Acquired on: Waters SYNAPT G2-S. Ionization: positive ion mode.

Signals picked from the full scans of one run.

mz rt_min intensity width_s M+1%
113.964 0.59 2.3e4 5 3
246.862 0.59 1.2e4 5 -
141.959 0.59 9.4e3 6 5
131.974 0.59 5.1e3 6 -
139.988 0.59 3.3e3 5 8
131.930 0.81 4.1e3 4 -
227.175 4.61 1.0e4 40 12
249.158 4.66 1.9e4 37 12
265.131 4.68 4.5e3 42 15
305.157 4.76 4.0e3 11 15
349.182 5.12 6.3e3 7 13
215.125 5.36 1.0e4 19 10
393.209 5.41 7.2e3 6 20
437.234 5.69 6.8e3 5 20
156.042 5.85 3.6e3 326 10
481.262 5.93 6.9e3 5 23
475.325 5.98 3.3e3 7 30
525.287 6.13 7.2e3 5 24
475.325 6.26 2.6e5 4 19
453.343 6.26 5.1e4 4 25
491.299 6.26 1.9e4 5 25
569.314 6.29 7.3e3 4 24
182.191 6.31 3.3e4 7 12
239.088 6.31 3.6e3 13 14
613.340 6.40 6.5e3 4 22
755.370 6.45 1.9e4 6 56
755.120 6.45 1.3e4 6 124
229.140 6.50 4.6e4 12 9
273.166 6.50 5.3e3 9 15
657.365 6.50 4.3e3 5 30
362.190 6.57 4.6e3 5 34
701.392 6.57 3.9e3 5 36
384.203 6.62 5.9e3 5 30
745.416 6.62 3.9e3 5 28
406.216 6.66 5.3e3 4 40
185.115 6.68 7.6e3 8 9
428.230 6.71 6.3e3 5 44
417.238 6.71 3.8e3 4 33
450.243 6.75 7.9e3 6 42
447.765 6.75 5.0e3 6 38
458.229 6.75 3.5e3 5 46
472.255 6.79 7.4e3 6 50
128.950 6.79 5.1e3 62 -
480.243 6.79 3.6e3 5 -
469.778 6.81 5.9e3 6 46
450.274 6.81 3.4e3 6 -
494.268 6.83 6.9e3 4 -
491.791 6.83 5.8e3 4 -
472.287 6.83 3.4e3 4 -
982.279 6.89 2.6e4 6 54
1036.736 6.89 2.5e4 7 48
1036.849 6.89 2.5e4 6 64
982.331 6.89 2.4e4 6 68
1097.664 6.89 2.3e4 8 44
1097.782 6.89 2.3e4 6 62
1036.903 6.89 2.3e4 6 65
982.172 6.89 2.3e4 6 58
1097.840 6.89 2.2e4 8 65
982.225 6.89 2.2e4 6 62
1036.683 6.89 2.2e4 7 64
1097.720 6.89 2.1e4 8 61
982.122 6.89 2.1e4 6 56
1097.605 6.89 2.0e4 7 -
982.383 6.89 2.0e4 7 68
933.165 6.89 1.9e4 6 56
933.215 6.89 1.9e4 6 65
1097.544 6.89 1.8e4 7 -
933.315 6.89 1.8e4 6 60
1166.327 6.89 1.8e4 6 57
933.263 6.89 1.8e4 6 65
1036.628 6.89 1.8e4 8 111
1035.794 6.89 1.7e4 8 -
1166.266 6.89 1.7e4 7 54
981.331 6.89 1.7e4 6 -
982.439 6.89 1.7e4 7 79
1097.900 6.89 1.7e4 14 73
1166.395 6.89 1.6e4 8 63
933.363 6.89 1.6e4 6 52
933.113 6.89 1.6e4 8 69
1166.203 6.89 1.5e4 8 64
1097.957 6.89 1.5e4 11 94
1166.141 6.89 1.5e4 7 -
981.279 6.89 1.5e4 7 -
1098.011 6.89 1.5e4 10 87
982.491 6.89 1.5e4 10 84
1035.739 6.89 1.5e4 7 -
982.065 6.89 1.4e4 8 -
981.382 6.89 1.4e4 7 -
1096.605 6.89 1.4e4 7 -
933.409 6.89 1.4e4 6 78
1166.449 6.89 1.4e4 8 73
1096.722 6.89 1.4e4 10 -
981.225 6.89 1.4e4 5 -
1035.625 6.89 1.4e4 8 114
1035.684 6.89 1.3e4 7 -
981.433 6.89 1.3e4 10 -
1096.781 6.89 1.3e4 10 -
1166.084 6.89 1.3e4 6 -
1165.207 6.89 1.3e4 5 -
981.172 6.89 1.3e4 6 -
932.366 6.89 1.3e4 6 -
1166.522 6.89 1.3e4 7 -
932.266 6.89 1.2e4 6 -
932.419 6.89 1.2e4 5 -
982.543 6.89 1.2e4 11 85
1096.485 6.89 1.2e4 7 103
1096.546 6.89 1.2e4 10 -
932.215 6.89 1.2e4 3 -
933.017 6.89 1.2e4 9 81
932.313 6.89 1.2e4 3 -
1035.574 6.89 1.1e4 6 131
1096.900 6.89 1.1e4 16 -
934.463 6.89 1.1e4 16 115
1165.142 6.89 1.1e4 8 -
888.870 6.89 1.1e4 3 58
1165.072 6.89 1.1e4 7 -
1036.013 6.89 1.1e4 11 116
1096.841 6.89 1.1e4 9 -
982.596 6.89 1.0e4 16 -
982.016 6.89 1.0e4 11 -
981.539 6.89 1.0e4 5 -
1098.071 6.89 1.0e4 17 -
888.732 6.89 9.9e3 3 -
981.122 6.89 9.7e3 6 -
933.458 6.89 9.6e3 10 -
890.585 6.89 9.6e3 14 104
888.923 6.89 9.5e3 3 -
888.968 6.89 9.4e3 3 -
1035.514 6.89 8.9e3 6 163
890.630 6.89 8.9e3 6 123
1096.427 6.89 8.7e3 8 -
932.564 6.89 8.7e3 3 174
1036.067 6.89 8.6e3 9 162
1098.132 6.89 8.6e3 18 113
932.160 6.89 8.0e3 7 -
981.597 6.89 7.9e3 14 -
932.462 6.89 7.9e3 3 -
1096.956 6.89 7.8e3 15 -
981.963 6.89 7.7e3 8 -
889.776 6.89 7.3e3 3 100
889.678 6.89 6.8e3 6 89
889.824 6.89 6.2e3 5 126
984.487 6.91 2.0e4 11 87
1099.897 6.91 2.0e4 15 98
1099.960 6.91 1.8e4 13 86
1096.667 6.91 1.6e4 7 -
1099.077 6.91 1.4e4 12 178
1168.702 6.91 1.4e4 13 195
1168.830 6.91 1.4e4 13 225
1038.012 6.91 1.3e4 10 182
981.440 6.91 1.2e4 8 -
1038.069 6.91 1.2e4 12 235
1167.581 6.91 1.2e4 12 167
1037.181 6.91 1.1e4 16 110
933.469 6.91 1.1e4 5 78
891.776 6.91 9.9e3 14 -
1165.022 6.91 9.8e3 7 87
1165.267 6.91 9.8e3 6 -
1167.629 6.91 9.7e3 9 166
1166.581 6.91 8.9e3 15 -
1167.357 6.91 8.8e3 6 114
1097.934 6.91 8.8e3 9 -
1037.236 6.91 8.6e3 19 146
1036.455 6.91 8.5e3 9 283
1097.370 6.91 7.4e3 9 -
1166.643 6.91 7.1e3 18 -
1165.394 6.91 6.6e3 8 -
933.616 6.91 6.6e3 10 126
1097.018 6.91 6.4e3 9 -
1100.367 6.94 3.1e4 13 61
984.646 6.94 3.1e4 13 68
935.563 6.94 3.0e4 12 34
984.540 6.94 2.5e4 13 78
1100.309 6.94 2.4e4 13 72
1100.247 6.94 2.2e4 14 70
1100.188 6.94 1.9e4 11 73
1100.137 6.94 1.7e4 13 73
1099.188 6.94 1.5e4 13 -
1170.330 6.94 1.4e4 13 -
1100.072 6.94 1.4e4 15 91
983.591 6.94 1.3e4 14 -
1167.765 6.94 1.1e4 13 170
1167.650 6.94 9.7e3 16 210
982.804 6.94 9.5e3 18 -
891.918 6.94 9.2e3 16 -
1098.086 6.94 9.2e3 14 117
981.494 6.94 9.2e3 9 -
936.017 6.94 8.7e3 18 163
891.823 6.94 8.5e3 16 -
1167.561 6.94 8.5e3 8 154
933.916 6.94 8.0e3 19 140
933.715 6.94 7.2e3 21 173
850.649 6.94 6.9e3 10 -
850.695 6.94 6.8e3 12 -
890.062 6.94 6.7e3 9 136
1041.294 6.94 6.2e3 8 -
1100.601 6.96 4.1e4 13 47
984.907 6.96 3.9e4 12 30
1100.543 6.96 3.9e4 14 53
984.804 6.96 3.8e4 14 44
1100.485 6.96 3.8e4 13 52
984.750 6.96 3.7e4 13 47
1100.423 6.96 3.7e4 12 56
984.855 6.96 3.5e4 14 40
1100.661 6.96 3.5e4 13 46
984.961 6.96 3.4e4 13 30
1100.719 6.96 3.3e4 12 43
984.697 6.96 3.1e4 15 58
935.663 6.96 2.9e4 14 28
1100.779 6.96 2.8e4 13 50
935.614 6.96 2.7e4 12 42
985.014 6.96 2.7e4 14 31
1099.602 6.96 2.6e4 14 -
935.712 6.96 2.6e4 12 -
983.959 6.96 2.5e4 13 -
983.907 6.96 2.5e4 13 -
1099.660 6.96 2.5e4 14 -
984.014 6.96 2.4e4 15 -
984.592 6.96 2.3e4 14 96
935.514 6.96 2.3e4 15 63
1100.838 6.96 2.2e4 12 54
1099.367 6.96 2.2e4 14 -
985.065 6.96 2.2e4 15 38
983.749 6.96 2.1e4 14 -
983.804 6.96 2.1e4 15 -
1099.779 6.96 2.0e4 14 -
984.067 6.96 1.9e4 16 -
983.697 6.96 1.8e4 13 -
1099.308 6.96 1.8e4 14 -
934.865 6.96 1.8e4 15 86
1168.391 6.96 1.8e4 14 86
1168.458 6.96 1.8e4 13 100
934.811 6.96 1.7e4 15 70
934.762 6.96 1.7e4 17 87
1168.003 6.96 1.7e4 9 113
934.661 6.96 1.7e4 16 -
1169.694 6.96 1.2e4 12 130
1037.456 6.96 1.2e4 16 124
1098.483 6.96 1.1e4 14 -
983.011 6.96 1.1e4 14 -
983.532 6.96 1.1e4 17 231
1167.825 6.96 1.1e4 15 169
982.910 6.96 1.1e4 12 -
1037.347 6.96 1.1e4 14 145
1170.580 6.96 1.1e4 15 -
1098.312 6.96 1.1e4 15 -
890.295 6.96 1.1e4 14 -
1098.362 6.96 1.1e4 17 -
1169.753 6.96 1.0e4 8 129
982.961 6.96 9.7e3 17 -
890.252 6.96 9.7e3 14 -
890.206 6.96 9.6e3 16 87
1037.292 6.96 9.3e3 16 131
1098.188 6.96 9.1e3 18 -
982.648 6.96 8.8e3 17 -
891.966 6.96 7.9e3 14 -
1098.272 6.96 7.9e3 6 137
933.817 6.96 7.6e3 10 -
1170.830 6.96 6.9e3 16 -
850.739 6.96 6.8e3 8 -
850.605 6.96 6.7e3 8 -
933.665 6.96 6.7e3 13 -
1167.179 6.96 6.6e3 5 150
850.558 6.96 6.4e3 14 -
1041.350 6.96 6.2e3 9 -
934.713 6.97 1.9e4 15 -
1099.837 6.97 1.9e4 14 -
934.616 6.97 1.4e4 16 -
983.645 6.97 1.4e4 16 -
985.278 6.97 1.3e4 15 -
1101.060 6.97 1.1e4 16 -
1098.549 6.97 1.1e4 15 -
983.069 6.97 1.1e4 15 -
1099.111 6.97 1.1e4 10 104
936.166 6.97 1.1e4 15 77
982.854 6.97 1.0e4 13 -
1099.218 6.97 1.0e4 11 256
982.701 6.97 9.6e3 16 -
982.751 6.97 8.8e3 16 -
936.659 6.97 8.2e3 17 -
1167.090 6.97 8.0e3 9 -
1166.770 6.97 8.0e3 14 -
1166.819 6.97 7.6e3 13 117
933.763 6.97 7.3e3 19 -
933.864 6.97 6.9e3 18 -
1036.181 6.97 6.7e3 14 -
1041.068 6.97 6.0e3 15 -
1099.720 6.99 2.1e4 17 -
984.119 6.99 2.0e4 18 96
1168.016 6.99 1.7e4 17 95
1101.016 6.99 1.3e4 16 64
1098.422 6.99 1.1e4 15 -
1040.736 6.99 9.9e3 13 66
1170.538 6.99 9.5e3 7 -
1166.951 6.99 8.1e3 19 -
1167.857 6.99 8.1e3 6 243
1037.076 6.99 7.9e3 12 122
1167.288 6.99 7.5e3 7 -
1037.218 6.99 7.4e3 9 -
1167.070 6.99 7.3e3 16 -
1098.113 6.99 7.1e3 9 -
1098.246 7.01 9.9e3 16 97
1099.139 7.01 9.2e3 12 274
936.711 7.01 8.2e3 13 -
1040.959 7.01 8.0e3 13 -
936.060 7.01 7.4e3 13 -
1102.128 7.01 7.2e3 15 -
1166.890 7.01 6.7e3 16 -
1102.369 7.01 6.4e3 18 -
1166.696 7.01 6.0e3 12 -
933.802 7.01 6.0e3 7 -
1102.064 7.02 7.4e3 13 -
982.686 7.02 7.1e3 19 -
1102.900 7.02 5.3e3 9 -
1112.316 7.06 9.1e3 12 -
1181.772 7.06 8.0e3 10 -
1050.467 7.06 7.7e3 11 -
1181.712 7.06 7.6e3 11 -
995.284 7.06 7.5e3 13 -
1111.313 7.06 7.1e3 13 -
1050.523 7.06 7.0e3 16 -
1112.193 7.06 6.8e3 6 -
1181.650 7.06 6.7e3 10 -
995.335 7.06 6.3e3 14 -
1112.141 7.06 6.1e3 16 105
1181.896 7.06 5.8e3 10 -
1112.544 7.06 5.3e3 9 -
1049.523 7.06 5.3e3 14 -
1050.408 7.06 5.2e3 14 130
1169.432 7.09 1.4e4 6 -
1050.577 7.09 8.2e3 13 -
1112.257 7.09 7.9e3 14 -
1050.691 7.09 7.1e3 12 -
1181.583 7.09 5.8e3 14 -
995.181 7.09 5.6e3 8 -
1112.613 7.09 5.5e3 6 -
995.498 7.09 5.2e3 12 -
1049.577 7.09 5.1e3 17 -
1050.635 7.10 7.7e3 13 -
1112.440 7.10 7.0e3 14 -
1111.259 7.10 7.0e3 12 -
1099.173 7.10 6.9e3 16 -
1181.964 7.10 5.9e3 12 -
1112.377 7.12 8.2e3 10 -
1098.492 7.12 5.3e3 6 -
1049.689 7.12 5.3e3 11 -
982.285 7.12 4.4e3 15 -
982.967 7.14 4.6e3 10 -
983.210 7.14 4.6e3 13 -
935.814 7.15 1.0e4 10 -
1038.905 7.15 6.3e3 20 -
1167.832 7.15 4.1e3 20 -
1111.242 7.15 3.8e3 9 -
1102.310 7.15 3.4e3 13 -
936.567 7.17 4.3e3 22 -
935.967 7.19 3.8e3 16 -
891.966 7.19 3.8e3 15 -
1170.302 7.19 3.6e3 9 -
933.263 7.20 3.6e3 17 -
1035.902 7.20 3.6e3 19 -
1166.955 7.20 3.4e3 10 -
890.394 7.20 3.3e3 21 -
984.239 7.23 5.5e3 5 -
933.114 7.23 3.4e3 8 -
1168.333 7.25 5.2e3 24 -
936.465 7.25 5.1e3 19 -
1101.784 7.25 4.8e3 13 -
1100.918 7.25 3.7e3 6 -
1101.019 7.27 4.9e3 15 -
1169.767 7.27 3.9e3 23 -
1101.465 7.27 3.7e3 12 -
933.815 7.27 3.4e3 13 -
984.127 7.28 5.2e3 10 -
983.341 7.28 3.8e3 8 -
1181.716 7.28 3.5e3 24 -
1166.331 7.28 3.4e3 23 68
935.047 7.28 3.3e3 9 -
1101.408 7.30 4.5e3 10 53
1167.700 7.30 3.3e3 10 -
935.765 7.32 5.6e3 20 -
1100.142 7.32 3.8e3 10 -
985.386 7.35 4.1e3 18 -
983.489 7.35 3.4e3 23 -
1101.548 7.38 4.1e3 23 -
983.702 7.40 3.7e3 22 -
934.714 7.40 3.5e3 23 -
1169.023 7.43 4.9e3 25 -
935.817 7.46 3.9e3 20 -
1100.915 7.46 3.5e3 6 -
983.921 7.48 4.4e3 6 -
983.861 7.54 4.5e3 23 -
1169.089 7.54 3.5e3 4 -
1101.489 7.54 3.4e3 26 -
935.567 7.58 4.2e3 14 -
1168.515 7.58 3.3e3 28 -
984.811 7.59 5.5e3 6 -
984.069 7.61 3.4e3 36 93
1099.604 7.63 4.5e3 16 -
935.667 7.63 3.4e3 16 -
1038.467 7.69 3.5e3 19 -
